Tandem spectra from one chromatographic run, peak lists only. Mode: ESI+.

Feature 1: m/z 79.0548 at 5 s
# m/z;I %
79.055;100
77.039;8
71.442;2
53.039;30
52.019;1
51.024;5

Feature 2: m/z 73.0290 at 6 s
# m/z;I %
73.029;100
58.042;3
55.055;98
55.019;5
53.039;4

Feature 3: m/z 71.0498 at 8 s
# m/z;I %
71.050;100
53.039;17
53.003;3
52.136;2

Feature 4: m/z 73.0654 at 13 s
# m/z;I %
73.065;41
71.030;64
58.901;4
56.058;15
56.050;36
55.935;79
55.055;100

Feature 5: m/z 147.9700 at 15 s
# m/z;I %
131.090;25
85.085;100
84.081;31

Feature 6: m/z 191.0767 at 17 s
# m/z;I %
191.077;100
173.030;33
130.086;3
122.924;3
84.081;7
62.982;11

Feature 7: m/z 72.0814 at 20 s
# m/z;I %
72.081;69
57.058;26
56.050;5
55.055;100
53.039;4

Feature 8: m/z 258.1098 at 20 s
# m/z;I %
258.110;28
184.073;10
141.071;1
125.000;22
104.107;100
98.984;3
86.097;16
71.073;2
60.081;8

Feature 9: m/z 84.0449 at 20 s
# m/z;I %
84.045;100
56.050;23

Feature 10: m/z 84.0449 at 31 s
# m/z;I %
84.045;100
56.050;21

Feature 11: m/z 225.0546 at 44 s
# m/z;I %
225.055;4
220.049;62
207.024;3
202.039;77
201.974;4
199.043;3
194.977;4
194.070;11
189.014;11
184.027;7
182.976;4
178.957;3
176.059;100
161.019;8
158.049;65
155.974;3
147.033;5
141.014;4
140.038;5
129.022;4
123.004;6
116.966;4
104.993;11
95.086;4
84.960;11
84.081;5
69.034;4
56.965;38

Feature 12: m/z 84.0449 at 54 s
# m/z;I %
84.045;100
56.050;20

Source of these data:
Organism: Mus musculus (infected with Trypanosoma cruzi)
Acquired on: Q Exactive
Extract: methanol (100%)
Treatment: untreated
Material: blood plasma
Method: polar C18, positive mode, Q Exactive
Project: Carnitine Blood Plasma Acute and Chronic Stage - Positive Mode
